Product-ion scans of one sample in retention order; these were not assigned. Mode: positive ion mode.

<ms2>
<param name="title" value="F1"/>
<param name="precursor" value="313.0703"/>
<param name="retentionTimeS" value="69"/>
<mz>105.0218 137.1421 147.0643 149.0797 151.0747 162.9082 228.1475 237.1326 238.0629 239.0621 277.1171 294.2561 296.0782 297.1788</mz>
<intensity>46 44 47 49 45 48 45 69 46 70 74 100 52 45</intensity>
</ms2>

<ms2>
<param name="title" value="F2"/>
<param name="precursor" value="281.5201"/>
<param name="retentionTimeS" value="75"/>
<mz>163.1333 180.0558 181.1182 205.0552 206.0826 220.0875 221.0854 231.0185 235.0648 236.9914 247.1768 263.0613 264.0782 265.2341</mz>
<intensity>3 9 3 100 17 22 4 14 5 3 15 31 7 8</intensity>
</ms2>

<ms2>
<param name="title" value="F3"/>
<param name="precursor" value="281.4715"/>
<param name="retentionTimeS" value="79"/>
<mz>180.0667 205.0714 206.0652 220.0638 221.0504 231.0334 235.0792 237.0491 245.2659 247.2278 262.1034 263.0886 264.0447 265.2474</mz>
<intensity>10 100 12 18 4 13 6 2 2 14 3 25 8 8</intensity>
</ms2>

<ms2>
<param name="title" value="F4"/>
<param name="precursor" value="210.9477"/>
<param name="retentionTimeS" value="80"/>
<mz>100.9189 113.0213 135.0217 146.1156 149.1449 151.1467 152.0218 155.0209 183.1465 191.0978 191.8379 194.0204 194.8324 196.0213</mz>
<intensity>15 22 14 45 8 38 23 13 100 82 27 9 9 19</intensity>
</ms2>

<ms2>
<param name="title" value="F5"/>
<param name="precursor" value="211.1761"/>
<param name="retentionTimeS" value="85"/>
<mz>127.9272 131.0202 133.1073 151.8844 167.1415 167.9279 175.0844 181.0217 182.2365 183.0429 191.0874 191.8961 193.0617 195.0207</mz>
<intensity>10 8 40 2 6 30 41 50 4 72 40 14 100 9</intensity>
</ms2>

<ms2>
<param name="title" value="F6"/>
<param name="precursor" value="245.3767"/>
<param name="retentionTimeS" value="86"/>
<mz>120.1179 159.9906 161.0530 172.1004 173.0454 189.0686 201.1268 209.1501 215.8983 216.9074 217.0832 221.9080 227.0538 229.2722</mz>
<intensity>100 9 11 9 15 11 15 19 13 38 36 11 23 20</intensity>
</ms2>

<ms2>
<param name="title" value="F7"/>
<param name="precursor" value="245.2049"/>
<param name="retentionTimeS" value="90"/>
<mz>119.1070 120.0968 147.1157 163.1784 165.0844 175.0801 183.1364 184.9631 198.1468 199.1533 200.2073 217.0604 219.8965 227.1063</mz>
<intensity>19 100 18 12 18 15 10 21 13 24 21 100 10 27</intensity>
</ms2>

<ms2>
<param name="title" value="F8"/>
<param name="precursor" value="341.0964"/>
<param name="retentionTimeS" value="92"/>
<mz>227.0401 250.1156 265.2245 280.8053 281.0616 281.1958 282.0469 295.2181 304.3553 309.1781 322.1118 323.1812 324.9726 325.2660</mz>
<intensity>17 17 31 20 100 19 24 23 20 17 18 19 19 29</intensity>
</ms2>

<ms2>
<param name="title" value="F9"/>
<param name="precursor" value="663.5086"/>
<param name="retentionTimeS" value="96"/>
<mz>495.2784 496.2349 523.7410 551.2908 552.0011 552.3162 576.7410 607.3170 607.8589 608.3325 609.3223 615.7368 616.5707 644.1098</mz>
<intensity>18 38 6 71 7 47 7 100 6 41 6 7 6 5</intensity>
</ms2>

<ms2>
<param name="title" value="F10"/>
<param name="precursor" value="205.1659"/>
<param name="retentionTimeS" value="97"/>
<mz>121.0828 144.0692 158.2065 158.8656 159.1610 168.9582 177.0213 184.9897 185.9478 186.1592 187.0057 188.1776</mz>
<intensity>3 100 15 17 4 2 5 2 14 16 38 7</intensity>
</ms2>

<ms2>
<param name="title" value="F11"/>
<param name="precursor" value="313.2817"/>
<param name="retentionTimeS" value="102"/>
<mz>121.1190 123.1387 148.9906 180.1157 202.0843 238.8340 253.1163 267.0957 269.1130 293.2535 294.1159 295.7101 296.9278 297.1740</mz>
<intensity>44 40 53 42 50 53 45 83 40 100 61 71 44 41</intensity>
</ms2>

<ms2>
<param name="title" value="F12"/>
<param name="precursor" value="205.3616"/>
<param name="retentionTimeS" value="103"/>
<mz>129.0843 143.8943 144.1432 145.0531 149.1466 149.9039 167.1107 169.0531 175.1466 176.8604 182.9608 186.0242 186.9079 187.2177</mz>
<intensity>11 27 25 29 11 20 4 31 14 5 21 65 100 14</intensity>
</ms2>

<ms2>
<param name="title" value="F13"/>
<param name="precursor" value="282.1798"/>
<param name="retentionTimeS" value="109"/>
<mz>135.1207 180.0569 205.0853 206.1039 220.0157 221.0655 231.0421 232.0301 234.9772 237.1157 247.2627 263.0513 263.9923 265.1852</mz>
<intensity>4 13 100 17 13 6 19 4 7 5 16 37 6 14</intensity>
</ms2>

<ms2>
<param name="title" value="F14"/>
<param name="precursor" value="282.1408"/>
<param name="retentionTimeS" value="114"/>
<mz>149.1465 180.0374 205.0829 206.0662 207.0854 220.0694 221.0770 231.0421 235.0957 238.0674 247.2132 263.0557 264.0598 265.1666</mz>
<intensity>4 13 100 16 4 17 4 19 10 5 18 31 5 12</intensity>
</ms2>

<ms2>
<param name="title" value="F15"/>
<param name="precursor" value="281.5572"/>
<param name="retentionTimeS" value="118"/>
<mz>180.0469 205.1035 206.1055 220.0389 221.0320 231.0698 231.9985 235.0305 237.0661 245.1379 247.2025 263.0448 264.0424 265.1832</mz>
<intensity>12 100 15 31 7 23 4 5 6 6 17 25 8 7</intensity>
</ms2>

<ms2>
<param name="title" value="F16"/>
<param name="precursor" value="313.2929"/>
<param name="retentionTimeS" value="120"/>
<mz>149.0415 172.1853 179.1464 182.8658 193.2403 204.9653 253.1408 254.2334 257.1506 267.1263 267.8758 279.1174 295.0125 296.0289</mz>
<intensity>58 83 67 77 83 97 64 61 69 66 69 71 80 100</intensity>
</ms2>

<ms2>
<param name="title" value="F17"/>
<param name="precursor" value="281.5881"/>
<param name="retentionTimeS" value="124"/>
<mz>135.1488 163.1369 180.0346 205.0757 206.0948 220.0492 221.0634 231.0456 235.0355 245.2034 247.1956 263.0570 264.0422 265.1927</mz>
<intensity>2 4 14 100 18 21 5 15 8 5 16 34 8 11</intensity>
</ms2>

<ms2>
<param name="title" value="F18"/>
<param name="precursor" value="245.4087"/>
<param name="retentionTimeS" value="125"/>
<mz>103.1186 121.1462 131.0979 147.0842 172.1470 176.9905 199.1468 209.0533 217.0828 225.0219 226.0047 226.2186 227.0796 228.1230</mz>
<intensity>11 11 13 13 13 17 73 13 87 16 18 12 100 38</intensity>
</ms2>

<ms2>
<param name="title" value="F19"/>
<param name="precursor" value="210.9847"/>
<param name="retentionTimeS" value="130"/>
<mz>116.0215 131.0582 138.1158 149.0530 151.0528 167.9278 172.9899 173.1830 181.1778 182.0220 185.1467 191.0887 191.9444 194.1147</mz>
<intensity>56 85 68 100 38 42 28 43 35 65 82 52 90 26</intensity>
</ms2>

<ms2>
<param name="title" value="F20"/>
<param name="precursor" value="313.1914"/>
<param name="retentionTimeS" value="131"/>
<mz>137.1441 139.0899 239.1469 251.1779 253.1263 267.1625 268.1761 268.8659 277.2404 280.9907 293.1052 296.2451 297.1435 311.0234</mz>
<intensity>61 63 48 52 45 80 100 59 81 42 71 75 81 48</intensity>
</ms2>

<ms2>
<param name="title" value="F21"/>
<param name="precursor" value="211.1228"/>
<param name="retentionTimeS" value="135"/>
<mz>122.1150 131.1157 136.1154 148.9268 174.9887 181.1146 183.1760 191.9767 193.0523 197.2402 208.8655</mz>
<intensity>10 16 23 5 8 12 100 28 27 24 37</intensity>
</ms2>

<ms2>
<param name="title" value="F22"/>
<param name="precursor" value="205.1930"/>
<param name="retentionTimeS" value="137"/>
<mz>128.9905 144.0789 145.0843 158.1104 161.0219 162.0219 171.9905 175.2270 182.9908 184.9909 185.9511 186.9286 187.0972 203.0212</mz>
<intensity>7 100 10 10 19 11 13 23 6 6 16 26 12 10</intensity>
</ms2>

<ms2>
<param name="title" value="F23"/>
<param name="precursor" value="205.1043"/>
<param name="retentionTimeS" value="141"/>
<mz>142.0160 144.0980 144.9925 147.0886 161.0843 176.0533 179.8648 184.8336 186.1384 186.9125 190.0516 203.0220</mz>
<intensity>4 100 12 18 10 22 6 14 30 90 7 9</intensity>
</ms2>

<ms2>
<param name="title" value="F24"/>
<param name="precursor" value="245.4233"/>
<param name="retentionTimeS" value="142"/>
<mz>117.0840 120.1108 143.9900 157.0835 158.1155 167.0211 168.9642 180.9595 190.9896 215.1007 216.1154 217.1244 226.0901 227.1052</mz>
<intensity>7 62 12 7 12 8 7 6 6 12 10 100 6 48</intensity>
</ms2>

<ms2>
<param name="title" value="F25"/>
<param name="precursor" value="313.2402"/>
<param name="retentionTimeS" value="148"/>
<mz>103.1089 137.0218 195.1620 204.9370 214.1156 227.1572 237.1780 238.8987 249.1895 251.8756 293.2561 294.0161 295.0907 300.8968</mz>
<intensity>49 47 100 71 53 51 64 86 57 58 80 60 86 51</intensity>
</ms2>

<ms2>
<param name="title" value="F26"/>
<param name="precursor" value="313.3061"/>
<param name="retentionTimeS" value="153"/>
<mz>108.9930 124.9904 170.9664 187.0067 240.1788 254.0240 266.9713 267.1828 283.8221 291.0106 293.0718 294.2050 295.0279 296.0522</mz>
<intensity>43 43 47 43 43 41 52 44 51 38 46 49 81 100</intensity>
</ms2>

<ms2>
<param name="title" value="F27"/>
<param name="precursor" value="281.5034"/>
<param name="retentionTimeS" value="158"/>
<mz>177.1379 180.0270 205.0773 206.0936 207.2220 220.0993 221.0966 223.1464 231.0577 235.0757 247.1788 263.0748 264.0506 265.1526</mz>
<intensity>4 14 100 16 4 27 7 4 15 4 9 35 11 10</intensity>
</ms2>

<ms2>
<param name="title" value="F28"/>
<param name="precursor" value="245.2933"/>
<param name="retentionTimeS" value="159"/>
<mz>131.1472 147.0705 149.1468 170.8969 175.0845 186.1156 187.2096 207.9282 215.2090 217.0262 225.1144 226.1505 226.9618 227.2481</mz>
<intensity>27 58 28 52 24 64 49 28 68 73 100 83 38 50</intensity>
</ms2>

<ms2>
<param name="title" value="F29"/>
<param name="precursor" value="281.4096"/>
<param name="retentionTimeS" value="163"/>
<mz>135.1465 163.1498 180.0280 205.0821 206.0645 207.0378 220.0696 221.0102 231.0118 245.1607 247.3054 263.0863 264.0908 265.1539</mz>
<intensity>4 5 11 100 18 4 24 5 12 6 17 36 4 8</intensity>
</ms2>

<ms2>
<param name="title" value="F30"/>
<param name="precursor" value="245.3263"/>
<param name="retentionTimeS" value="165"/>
<mz>120.1136 121.0564 143.1154 158.9590 183.1469 199.0746 217.0623 223.1781 226.2126 226.9764 227.1913 228.1074 228.9025 243.0534</mz>
<intensity>100 23 10 10 14 44 35 9 26 32 13 10 28 10</intensity>
</ms2>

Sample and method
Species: Fungi
Mass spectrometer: amaZon X
Preparation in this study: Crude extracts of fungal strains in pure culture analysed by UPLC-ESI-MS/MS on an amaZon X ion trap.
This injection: setting: root endosphere isolate; method: UPLC-ESI-MS/MS, amaZon X; material: crude extract of pure fungal culture
Project: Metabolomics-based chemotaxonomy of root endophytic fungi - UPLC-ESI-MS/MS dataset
